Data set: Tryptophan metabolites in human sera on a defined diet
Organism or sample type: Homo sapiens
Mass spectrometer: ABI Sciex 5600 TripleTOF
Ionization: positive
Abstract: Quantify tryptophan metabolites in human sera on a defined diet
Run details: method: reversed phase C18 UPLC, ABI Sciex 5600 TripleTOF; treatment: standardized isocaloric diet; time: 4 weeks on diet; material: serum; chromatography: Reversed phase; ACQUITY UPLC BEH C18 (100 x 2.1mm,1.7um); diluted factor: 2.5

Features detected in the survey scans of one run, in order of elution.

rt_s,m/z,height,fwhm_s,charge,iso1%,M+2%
543,85.070,1.1e2,9,-,-,-
543,185.133,1.1e2,30,-,-,-
543,305.187,9.9e1,28,-,-,-
543,137.145,8.2e1,14,-,-,-
543,143.046,6.5e1,23,-,-,-
543,59.053,4.6e1,37,-,-,-
543,133.040,4.1e1,18,-,-,-
547,277.170,4.4e2,18,-,-,-
547,97.970,4.1e2,18,-,-,-
547,237.173,2.9e2,14,-,-,-
547,53.016,2.8e2,18,-,-,-
547,55.012,2.7e2,18,-,-,-
547,307.189,1.1e2,14,-,-,-
550,316.275,1.4e2,9,-,-,-
550,200.094,1.1e2,16,-,-,-
552,211.116,4.5e2,18,-,-,-
552,313.184,2.2e2,18,-,-,-
552,302.172,7.4e1,21,-,-,-
552,87.950,5.9e1,25,-,-,-
552,166.103,5.1e1,34,-,-,-
552,69.019,4.9e1,25,-,-,-
552,158.097,4.3e1,21,-,-,-
554,369.392,5.5e2,11,-,-,-
554,458.384,5.1e2,11,-,-,-
554,100.964,4.1e2,9,-,-,-
554,281.165,4.0e2,21,-,-,-
554,220.135,3.8e2,32,-,-,-
554,129.064,3.6e2,11,-,-,-
554,125.107,3.5e2,16,-,-,-
554,130.061,3.1e2,9,-,-,-
554,114.981,3.1e2,34,-,-,-
554,186.974,3.0e2,37,-,-,-
554,159.978,3.0e2,16,-,-,-
554,110.068,3.0e2,14,-,-,-
554,236.962,2.9e2,11,-,-,-
554,141.971,2.8e2,41,-,-,-
554,371.139,1.8e2,18,-,-,-
554,91.512,1.8e2,16,-,-,-
554,102.021,1.4e2,30,-,-,-
554,123.109,1.4e2,25,-,-,-
554,181.101,1.3e2,14,-,-,-
554,324.220,1.1e2,18,-,-,-
554,113.045,1.0e2,23,-,-,-
557,133.111,7.5e1,16,-,-,-
557,137.073,7.5e1,16,-,-,-
559,325.197,1.4e2,30,-,-,-
559,259.181,1.1e2,16,-,-,-
561,255.186,5.9e2,7,-,-,-
561,171.117,3.3e2,9,-,-,-
561,297.201,3.1e2,14,-,-,-
561,190.952,2.9e2,57,-,-,-
561,299.173,2.8e2,16,-,-,-
561,235.193,1.7e2,21,-,-,-
561,167.122,1.6e2,14,-,-,-
561,293.229,1.4e2,21,-,-,-
561,234.004,1.4e2,16,-,-,-
561,165.107,1.3e2,39,-,-,-
561,169.139,1.2e2,11,-,-,-
561,258.126,1.0e2,16,-,-,-
561,207.159,9.7e1,9,-,-,-
561,242.172,9.4e1,9,-,-,-
561,155.084,8.8e1,41,-,-,-
561,161.110,8.6e1,16,-,-,-
561,218.130,8.5e1,44,-,-,-
561,171.013,8.1e1,14,-,-,-
561,211.151,7.7e1,9,-,-,-
561,309.167,7.4e1,16,-,-,-
561,153.070,6.5e1,34,-,-,-
561,177.144,6.5e1,21,-,-,-
561,143.119,5.5e1,21,-,-,-
564,315.213,3.9e2,11,-,-,-
564,183.120,2.8e2,9,-,-,-
564,261.157,1.3e2,23,-,-,-
564,73.950,8.0e1,90,-,-,-
564,67.032,7.9e1,30,-,-,-
564,184.902,3.5e1,25,-,-,-
566,241.168,2.5e2,23,-,-,-
566,208.157,9.0e1,16,-,-,-
566,182.978,8.4e1,37,-,-,-
566,197.143,7.6e1,14,-,-,-
566,182.136,6.3e1,16,-,-,-
566,137.999,5.5e1,25,-,-,-
568,293.170,2.8e2,14,-,-,-
568,144.114,7.6e1,39,-,-,-
570,203.072,3.1e2,25,-,-,-
570,97.072,6.1e1,39,-,-,-
573,234.171,6.1e2,7,-,-,-
573,212.186,4.3e2,9,-,-,-
573,294.274,2.9e2,21,-,-,-
573,147.128,8.6e1,39,-,-,-
573,159.131,5.1e1,21,-,-,-
575,213.170,3.9e2,12,-,-,-
575,195.157,2.1e2,30,-,-,-
575,353.355,1.8e2,18,-,-,-
575,200.093,1.4e2,21,-,-,-
575,225.281,1.3e2,12,-,-,-
575,177.108,1.3e2,9,-,-,-
575,188.074,1.2e2,28,-,-,-
575,270.234,1.1e2,16,-,-,-
575,155.096,9.9e1,18,-,-,-
